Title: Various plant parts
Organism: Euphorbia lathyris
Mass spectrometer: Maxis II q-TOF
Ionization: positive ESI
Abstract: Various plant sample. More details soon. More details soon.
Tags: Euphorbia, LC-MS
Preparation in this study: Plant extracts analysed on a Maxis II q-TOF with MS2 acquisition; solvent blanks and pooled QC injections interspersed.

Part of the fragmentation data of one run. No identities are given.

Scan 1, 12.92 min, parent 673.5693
over 20%: 409.3452 / 427.3554 / 428.3582
5 to 20%: 177.1630 / 217.1932 / 410.3481 / 423.3635 / 439.3548 / 444.3803
up to 5%: 95.0845 / 109.1010 / 147.1182 / 149.1315 / 161.1299 / 163.1463 / 191.1427 / 191.1769 / 203.1779 / 221.1874 / 231.1733 / 245.1907 / 259.2057 / 299.2364 / 429.3620 / 440.3560 / 441.3675 / 445.3817 / 457.3668

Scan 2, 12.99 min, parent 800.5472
over 20%: 311.2574 / 333.2412 / 349.2361 / 587.4621
5 to 20%: 119.0825 / 121.1009 / 149.1339 / 237.2204 / 241.1882 / 259.2059 / 275.1982 / 309.2094 / 312.2597 / 465.3548 / 505.3831 / 545.4140 / 569.4479 / 585.4426 / 588.4631 / 800.5469
up to 5%: 161.1318 / 195.1432 / 217.1581 / 229.1473 / 239.1737 / 269.1684 / 291.1886 / 334.2449

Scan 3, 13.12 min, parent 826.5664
over 20%: 261.2204 / 335.2568 / 529.3861 / 613.4800 / 614.4817
5 to 20%: 135.1159 / 149.1305 / 241.1890 / 243.2091 / 259.2032 / 269.1720 / 277.2139 / 333.2389 / 336.2587 / 337.2720 / 351.2502 / 413.2156 / 530.3875 / 595.4666 / 611.4615 / 826.5662
up to 5%: 95.0845 / 121.1002 / 159.1160 / 161.1308 / 195.1366 / 245.1372 / 673.4279

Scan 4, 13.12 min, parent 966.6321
over 20%: 261.2188 / 269.1736 / 313.2711 / 335.2553 / 507.3983 / 591.4921
5 to 20%: 85.0254 / 129.0539 / 145.0468 / 163.0607 / 243.2076 / 245.1382 / 270.1738 / 277.2165 / 314.2748 / 336.2624 / 351.2496 / 413.2141 / 508.3976 / 573.4857 / 589.4786 / 592.4971 / 966.6351
up to 5%: 121.0990 / 149.1301 / 262.2219 / 339.1790 / 574.4812

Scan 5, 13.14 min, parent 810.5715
over 20%: 335.2556 / 613.4822 / 614.4850
5 to 20%: 259.2063 / 261.2201 / 333.2430 / 337.2670 / 595.4707
up to 5%: 121.0999 / 135.1181 / 147.1138 / 149.1312 / 159.1143 / 161.1330 / 163.1504 / 177.1639 / 187.1460 / 241.1939 / 243.2157 / 336.2639 / 338.2815 / 596.4863 / 757.5403

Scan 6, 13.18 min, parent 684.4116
over 20%: 177.1274 / 265.1591 / 293.1531 / 311.1637
5 to 20%: 107.0503 / 161.0941 / 237.1631 / 247.1500 / 275.1439 / 283.1696 / 294.1558 / 312.1683 / 329.1745 / 353.1725 / 413.2282 / 607.3602
up to 5%: 95.0851 / 135.0798 / 145.0998 / 211.1130 / 223.1116 / 227.1060 / 233.1338 / 249.1241 / 251.1427 / 267.1360 / 395.2220 / 455.2373

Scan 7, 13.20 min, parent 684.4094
over 20%: 177.1268 / 293.1531 / 311.1638
5 to 20%: 107.0491 / 161.0965 / 233.1322 / 247.1465 / 251.1411 / 265.1577 / 275.1435 / 283.1689 / 312.1665 / 607.3596
up to 5%: 143.0861 / 145.1012 / 178.1306 / 189.0906 / 195.1152 / 201.0893 / 209.0949 / 223.1120 / 227.1065 / 237.1640 / 294.1576 / 353.1753 / 395.2199 / 413.2338 / 455.2387

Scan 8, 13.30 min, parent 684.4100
over 20%: 177.1273 / 293.1541 / 311.1637
5 to 20%: 107.0485 / 109.0996 / 145.0992 / 161.0961 / 165.1284 / 227.1096 / 233.1321 / 247.1458 / 251.1417 / 265.1574 / 275.1437 / 283.1653 / 312.1656 / 336.2632 / 371.1847 / 455.2365 / 607.3540 / 614.4819 / 615.4831
up to 5%: 93.0675 / 107.0846 / 135.1144 / 237.1594 / 267.1407 / 413.2348

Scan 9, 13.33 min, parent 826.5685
over 20%: 333.2420 / 335.2570 / 337.2733 / 489.3556 / 531.4042 / 613.4831 / 614.4846
5 to 20%: 229.1437 / 259.2053 / 261.2189 / 263.2368 / 269.1735 / 275.2002 / 291.1959 / 338.2744 / 349.2362 / 491.3718 / 532.4067 / 571.4339 / 595.4716 / 611.4639 / 629.4750 / 826.5678
up to 5%: 121.1007 / 147.1159 / 217.1589 / 351.2525 / 373.1826

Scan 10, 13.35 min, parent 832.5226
over 20%: 832.5250
5 to 20%: 93.0702 / 109.0998 / 371.1691 / 703.4131 / 704.3858 / 704.4310 / 786.4702
up to 5%: 95.0866 / 105.0727 / 121.1079 / 143.0865 / 147.1083 / 160.1177 / 207.1441 / 242.1892 / 243.2112 / 311.1728 / 335.2559 / 338.2716 / 339.2759 / 721.4418 / 736.4525 / 744.4599 / 746.4247 / 776.4759 / 813.5140 / 814.5250

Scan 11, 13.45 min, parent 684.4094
over 20%: 177.1267 / 293.1527 / 311.1633
5 to 20%: 107.0496 / 227.1046 / 233.1330 / 247.1474 / 251.1401 / 265.1568 / 275.1409 / 283.1689 / 312.1659 / 607.3604
up to 5%: 143.0836 / 145.1015 / 161.0952 / 165.1254 / 189.0894 / 195.1149 / 201.0907 / 223.1100 / 237.1610 / 294.1570 / 329.1772 / 353.1739 / 395.2201 / 413.2320 / 455.2391

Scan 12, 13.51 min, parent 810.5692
over 20%: 259.2036 / 333.2418 / 337.2722 / 613.4819 / 614.4821
5 to 20%: 241.1942 / 334.2448 / 335.2570 / 336.2600 / 595.4659
up to 5%: 95.0849 / 109.1004 / 121.1008 / 147.1156 / 149.1316 / 161.1335 / 173.1318 / 231.2091 / 243.2117 / 260.2083 / 261.2204 / 263.2390 / 338.2760 / 339.2893 / 351.2488 / 596.4704 / 612.4661 / 757.5260

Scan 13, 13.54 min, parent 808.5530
over 20%: 335.2570 / 351.2526 / 611.4639
5 to 20%: 95.0847 / 259.2043 / 261.2196 / 277.2150 / 333.2409 / 336.2593 / 337.2709 / 352.2532 / 612.4686 / 629.4745
up to 5%: 107.0838 / 133.0986 / 135.1165 / 147.1172 / 159.1154 / 173.1305 / 175.1476 / 187.1450 / 241.1925 / 293.2100 / 349.2368 / 529.3873 / 571.4347 / 630.4755 / 773.5173

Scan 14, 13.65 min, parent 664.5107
over 20%: 179.1425 / 277.2136 / 335.2573 / 351.2523 / 611.4620 / 612.4658
5 to 20%: 121.0987 / 135.1152 / 149.1321 / 161.1333 / 243.2113 / 261.2195 / 278.2116 / 317.2440 / 336.2592 / 352.2562 / 629.4734
up to 5%: 93.0707 / 99.0800 / 107.0839 / 109.1001 / 123.1163 / 133.1018 / 159.1155 / 173.1292 / 175.1416 / 611.5411 / 630.4666

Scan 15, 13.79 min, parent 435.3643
over 20%: 85.0645 / 417.3351 / 418.3381 / 435.3640
5 to 20%: 419.3393
up to 5%: 86.0676 / 111.0805 / 137.1321 / 149.1294 / 205.1935 / 399.3233 / 400.3289

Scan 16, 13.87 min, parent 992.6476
over 20%: 259.2035 / 275.1991 / 333.2417 / 341.3028 / 342.3064 / 535.4316 / 617.5140
5 to 20%: 93.0696 / 119.0876 / 131.0831 / 133.1026 / 145.0485 / 161.1349 / 163.0592 / 173.1338 / 217.1577 / 241.1938 / 267.2649 / 269.1712 / 334.2471 / 349.2314 / 495.4002 / 536.4385 / 575.4664 / 599.5007 / 615.4994 / 616.4932 / 618.5154

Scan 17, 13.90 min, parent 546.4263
over 20%: 239.1613 / 273.1677 / 313.2723 / 467.3678
5 to 20%: 95.0858 / 109.0995 / 121.1017 / 123.1152 / 147.1175 / 155.1034 / 165.1246 / 199.1361 / 227.1245 / 229.1941 / 239.2336 / 247.2016 / 255.1582 / 314.2758 / 341.3006 / 407.3589 / 425.3769 / 453.3523 / 468.3724 / 477.3918 / 511.3977
up to 5%: 122.0443 / 163.1128 / 245.1352

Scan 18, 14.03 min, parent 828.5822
over 20%: 261.2189 / 269.1741 / 335.2566 / 337.2725 / 491.3709 / 531.4027 / 615.4974 / 616.4984
5 to 20%: 135.1156 / 229.1425 / 243.2097 / 263.2378 / 277.2151 / 338.2755 / 351.2512 / 373.1848 / 413.2148 / 489.3540 / 532.4034 / 597.4841 / 613.4813 / 828.5792
up to 5%: 129.0526 / 149.1318 / 245.1349 / 336.2628 / 615.5643 / 631.4923

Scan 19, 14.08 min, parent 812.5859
over 20%: 261.2206 / 335.2560 / 337.2723 / 615.4941 / 616.5005
5 to 20%: 597.4780
up to 5%: 109.0996 / 121.1014 / 123.1154 / 135.1228 / 137.1273 / 159.1151 / 163.1475 / 233.2253 / 243.2091 / 259.2039 / 263.2372 / 336.2678 / 338.2785 / 339.2866 / 598.4827 / 759.5316

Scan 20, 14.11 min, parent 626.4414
over 20%: 313.1786
5 to 20%: 207.1175 / 266.1368 / 267.1715 / 295.1678 / 313.2729 / 314.1835
up to 5%: 119.0844 / 123.0814 / 163.1120 / 171.0840 / 191.1062 / 211.1131 / 225.1265 / 248.1265 / 253.1206 / 253.1550 / 261.1501 / 277.1537 / 279.1552 / 284.1451 / 285.1837 / 573.3882 / 591.4279

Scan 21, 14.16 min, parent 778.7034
over 20%: 338.3398 / 423.3597
5 to 20%: 321.3129 / 339.3426 / 424.3646 / 441.3695
up to 5%: 303.3049 / 405.3489 / 439.3555 / 440.3551

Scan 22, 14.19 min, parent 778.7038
over 20%: 338.3406 / 423.3600 / 441.3701
5 to 20%: 321.3137 / 339.3420 / 424.3639 / 440.3589
up to 5%: 217.1924 / 303.3036 / 439.3584 / 442.3716

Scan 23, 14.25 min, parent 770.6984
over 20%: 379.3335 / 397.3452 / 415.3550
5 to 20%: 338.3394 / 380.3373 / 398.3490 / 433.3651
up to 5%: 173.1315 / 369.3481 / 416.3596 / 434.3754

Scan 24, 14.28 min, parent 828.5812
over 20%: 259.2057 / 333.2403 / 337.2722 / 339.2876 / 491.3711 / 533.4178 / 615.4962 / 616.4967
5 to 20%: 109.1014 / 229.1413 / 241.1941 / 261.2188 / 265.2538 / 275.1994 / 335.2566 / 340.2899 / 349.2354 / 351.2520 / 493.3873 / 573.4474 / 597.4821 / 613.4795 / 828.5800
up to 5%: 159.1166 / 161.1318 / 373.1845 / 492.3723 / 534.4194

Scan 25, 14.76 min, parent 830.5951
over 20%: 337.2735 / 491.3740 / 617.5101
5 to 20%: 81.0675 / 109.1020 / 121.0997 / 229.1395 / 245.2241 / 261.2182 / 263.2372 / 335.2591 / 338.2786 / 339.2882 / 353.2708 / 373.1801 / 492.3768 / 505.3842 / 599.4991 / 618.5114 / 635.4196 / 830.5969
up to 5%: 83.0856 / 135.0887 / 137.0952 / 155.1063 / 163.1505 / 175.1455 / 187.1489

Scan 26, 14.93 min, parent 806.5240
over 20%: 267.1726 / 295.1670 / 313.1803
5 to 20%: 107.0468 / 121.1026 / 135.1182 / 149.0948 / 157.1037 / 211.1166 / 239.1755 / 253.1184 / 253.1490 / 261.2219 / 269.1721 / 275.1989 / 277.1557 / 277.2146 / 313.2733 / 314.1830 / 314.2725 / 335.2566 / 336.2573 / 351.2487 / 461.2646 / 468.3801 / 529.3826 / 529.3898 / 571.3831

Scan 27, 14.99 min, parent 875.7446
over 20%: 393.3514 / 411.3618
5 to 20%: 412.3663 / 429.3719 / 447.3827
up to 5%: 383.3683 / 394.3547 / 430.3746

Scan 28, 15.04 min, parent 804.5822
over 20%: 229.1431 / 261.2192 / 313.2722 / 335.2571 / 467.3698 / 591.4979
5 to 20%: 99.0799 / 163.1479 / 241.1435 / 243.2106 / 262.2259 / 277.2140 / 314.2801 / 351.2532 / 468.3644 / 573.4860 / 574.4946 / 589.4815 / 592.5026 / 804.5867
up to 5%: 95.0844 / 109.1008 / 121.0982 / 135.1169 / 159.1160 / 165.1262 / 173.1328 / 336.2578

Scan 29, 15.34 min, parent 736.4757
over 20%: 599.4091 / 600.4142 / 659.4330
5 to 20%: 299.2004 / 581.3973 / 719.4516
up to 5%: 107.0857 / 135.1167 / 151.0729 / 159.0805 / 257.1890 / 300.2001 / 313.2169 / 660.4309 / 720.4543

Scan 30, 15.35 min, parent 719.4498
over 20%: 599.4080 / 600.4122
5 to 20%: 243.1595 / 257.1887 / 281.1887 / 299.1979 / 581.3995 / 659.4250
up to 5%: 109.0999 / 121.1020 / 149.1331 / 159.0771 / 161.0959 / 173.1335 / 203.1790 / 297.1846 / 300.2022 / 313.2209 / 553.4092 / 582.3999 / 599.4913 / 660.4268 / 719.4401

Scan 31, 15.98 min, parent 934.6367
over 20%: 219.1729 / 415.1744 / 471.2379 / 527.2974 / 581.2355 / 637.3011 / 693.3572 / 749.4227 / 750.4269 / 934.6351
5 to 20%: 259.1687 / 260.1700 / 313.2677 / 335.2588 / 337.2719 / 472.2414 / 528.3046 / 563.2192 / 582.2345 / 583.3623 / 619.2849 / 638.3104 / 639.4188 / 675.3517 / 694.3597 / 731.4153 / 805.4852 / 806.4980

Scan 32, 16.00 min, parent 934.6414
over 20%: 471.2375 / 527.3002 / 637.2992 / 693.3630 / 749.4272 / 750.4277 / 934.6409
5 to 20%: 219.1723 / 415.1758 / 528.3018 / 581.2375 / 583.3611 / 619.2859 / 638.3024 / 639.4234 / 675.3502 / 694.3633 / 731.4150 / 805.4877 / 806.4896
up to 5%: 472.2386 / 563.2288 / 582.2393 / 584.3660 / 640.4324 / 732.4185 / 787.4752 / 861.5481

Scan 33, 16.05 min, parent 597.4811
over 20%: 264.1213 / 282.1324 / 338.1933
5 to 20%: 190.1219 / 192.1380 / 265.1250
up to 5%: 150.0925 / 163.1124 / 236.1275 / 283.1335 / 339.1965 / 394.2573

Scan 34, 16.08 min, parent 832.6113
over 20%: 261.2205 / 335.2558 / 341.3035 / 495.4028 / 619.5250
5 to 20%: 121.1003 / 191.1055 / 229.1438 / 243.2079 / 259.2032 / 262.2218 / 269.1722 / 277.2160 / 299.1463 / 336.2611 / 342.3087 / 351.2502 / 373.1835 / 496.4045 / 535.4400 / 601.5142 / 620.5308 / 832.6127
up to 5%: 109.1028 / 127.0375 / 145.0490 / 165.1231 / 173.1398

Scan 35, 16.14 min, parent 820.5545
over 20%: 335.2567 / 613.4796
5 to 20%: 259.2040 / 261.2198 / 333.2415 / 336.2605 / 337.2724 / 595.4695 / 614.4866 / 820.5526
up to 5%: 81.0713 / 95.0857 / 109.0996 / 121.1015 / 133.1013 / 135.1160 / 145.0486 / 147.1162 / 149.1325 / 159.1153 / 161.1332 / 173.0433 / 241.1949 / 243.2093 / 525.3028 / 596.4723

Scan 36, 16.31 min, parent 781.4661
over 20%: 299.1994 / 599.4086 / 600.4107
5 to 20%: 257.1889 / 581.3956 / 721.4457
up to 5%: 95.0854 / 147.1163 / 151.0768 / 203.1763 / 253.1942 / 281.1890 / 300.2038 / 313.2162 / 553.4000 / 571.4089 / 599.4871 / 659.4298 / 722.4363 / 722.4642

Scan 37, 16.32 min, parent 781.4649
over 20%: 299.1994 / 599.4081 / 600.4117
5 to 20%: 257.1885 / 281.1871 / 581.3957 / 721.4454
up to 5%: 107.0836 / 149.1307 / 151.0764 / 159.0800 / 161.1326 / 175.1465 / 203.1766 / 241.1579 / 300.1993 / 313.2141 / 553.4023 / 582.4026 / 659.4278 / 722.4517

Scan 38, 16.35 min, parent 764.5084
over 20%: 599.4075 / 600.4114 / 687.4600
5 to 20%: 299.1993 / 581.3989 / 688.4649 / 747.4872
up to 5%: 151.0767 / 257.1899 / 281.1884 / 553.4039 / 659.4213 / 748.4846

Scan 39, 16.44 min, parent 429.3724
over 20%: 165.0911 / 429.3739
5 to 20%: 163.1115
up to 5%: 71.0859 / 85.1008 / 95.0851 / 109.1015 / 149.0953 / 166.0936 / 175.1111 / 177.0905 / 191.1064 / 201.1273 / 205.1221 / 215.1423 / 219.1375 / 233.1533 / 247.1678 / 261.1848 / 275.2007 / 289.2151 / 303.2300 / 317.2466 / 373.3099 / 401.3387 / 411.3613

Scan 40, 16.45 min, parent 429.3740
over 20%: 165.0916 / 429.3758
5 to 20%: 163.1115
up to 5%: 149.0952 / 166.0939 / 175.1109 / 177.0906 / 191.1060 / 201.1267 / 205.1223 / 219.1377 / 233.1536 / 247.1677 / 261.1864 / 275.1992 / 289.2166 / 303.2302 / 317.2465 / 331.2609 / 373.3079 / 401.3405 / 411.3623

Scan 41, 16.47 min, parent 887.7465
over 20%: 429.3719 / 441.3716
5 to 20%: 165.0900 / 430.3749 / 442.3754
up to 5%: 163.1113 / 205.1953

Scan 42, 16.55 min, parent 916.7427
over 20%: 429.3719 / 430.3752 / 451.3554 / 452.3596 / 469.3617 / 470.3661
5 to 20%: 165.0901 / 187.0761 / 453.3640 / 470.4340
up to 5%: 185.0938 / 188.0775 / 241.1213 / 429.4552 / 431.3792 / 469.4301

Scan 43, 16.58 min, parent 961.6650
over 20%: 337.2723 / 338.2759 / 339.2881 / 340.2914 / 601.5135 / 602.5213 / 619.5258 / 620.5281
5 to 20%: 91.0385 / 145.0499 / 163.0609 / 263.2345
up to 5%: 95.0839 / 97.1008 / 109.0993 / 121.0998 / 127.0392 / 163.1516 / 164.0598 / 165.1601 / 245.2234 / 264.2380 / 265.2533 / 341.2972 / 357.2978 / 603.5112 / 621.5298

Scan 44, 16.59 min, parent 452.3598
over 20%: 187.0755 / 452.3604
5 to 20%: 185.0955 / 188.0802 / 197.0927 / 223.1115 / 225.1252 / 227.1074 / 241.1220
up to 5%: 109.0987 / 111.1160 / 171.0789 / 186.0997 / 198.0992 / 199.0726 / 209.0958 / 211.1089 / 213.0944 / 228.1042 / 255.1383 / 283.1685 / 297.1828 / 311.1993 / 325.2115 / 339.2381 / 395.2898 / 433.3427 / 434.3504

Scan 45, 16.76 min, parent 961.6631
over 20%: 261.2204 / 335.2571 / 336.2602 / 341.3044 / 342.3076 / 601.5182 / 602.5209 / 619.5278 / 620.5300
5 to 20%: 91.0385 / 145.0491 / 163.0594 / 243.2093 / 262.2239
up to 5%: 85.0281 / 95.0856 / 109.1002 / 123.1153 / 137.1316 / 149.1318 / 163.1473 / 244.2139 / 267.2653 / 317.2455 / 337.2651 / 343.3119 / 603.5287 / 621.5312

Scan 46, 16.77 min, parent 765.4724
over 20%: 765.4727
5 to 20%: 93.0688 / 95.0852 / 105.0314 / 105.0698 / 107.0862 / 121.1004 / 123.1153 / 133.1007 / 135.1178 / 145.1009 / 147.1151 / 149.0965 / 149.1316 / 157.1017 / 161.0938 / 161.1323 / 163.1113 / 163.1445 / 173.1329 / 187.1448 / 269.1891 / 285.2180 / 299.2031 / 555.4166 / 583.4078 / 629.3536 / 705.4470

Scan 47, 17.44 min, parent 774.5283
over 20%: 313.1785
5 to 20%: 295.1684 / 314.1824
up to 5%: 107.0475 / 149.0961 / 267.1727 / 285.1837

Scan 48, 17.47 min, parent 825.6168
over 20%: 334.1624 / 352.1734 / 464.2988
5 to 20%: 335.1672 / 353.1770 / 524.3205 / 576.4116 / 636.4437 / 825.6152
up to 5%: 288.1584 / 306.1678 / 316.1533 / 352.2301 / 394.1812 / 465.3005 / 637.4479 / 748.5759

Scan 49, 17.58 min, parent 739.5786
over 20%: 308.1471 / 326.1573 / 438.2809
5 to 20%: 290.1345 / 309.1494 / 420.2711 / 439.2842 / 550.4067
up to 5%: 244.1402 / 262.1399 / 327.1635 / 551.4094 / 662.5285 / 739.5826

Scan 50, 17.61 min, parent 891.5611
over 20%: 581.2367 / 613.2600 / 891.5605
5 to 20%: 337.2726 / 582.2338 / 612.2573 / 614.2678
up to 5%: 109.1010 / 119.0872 / 125.0973 / 135.1131 / 145.0994 / 181.1229 / 203.1789 / 207.1382 / 215.1870 / 225.1489 / 227.1678 / 231.1770 / 253.1351 / 253.1609 / 259.2079 / 287.1392 / 288.1402 / 327.1279 / 328.1495 / 553.2435 / 589.4796

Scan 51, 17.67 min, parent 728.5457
over 20%: 267.1734 / 295.1693 / 313.1778
5 to 20%: 95.0867 / 147.1130 / 165.1243 / 189.1609 / 211.1078 / 217.1940 / 227.1117 / 237.1237 / 237.1456 / 277.1511 / 296.1690 / 393.2389 / 407.3674 / 411.2479 / 559.4144 / 577.4216
up to 5%: 105.0693 / 133.0997 / 159.0813 / 173.1344 / 239.1071 / 268.1834 / 279.1695 / 314.1780 / 336.2653
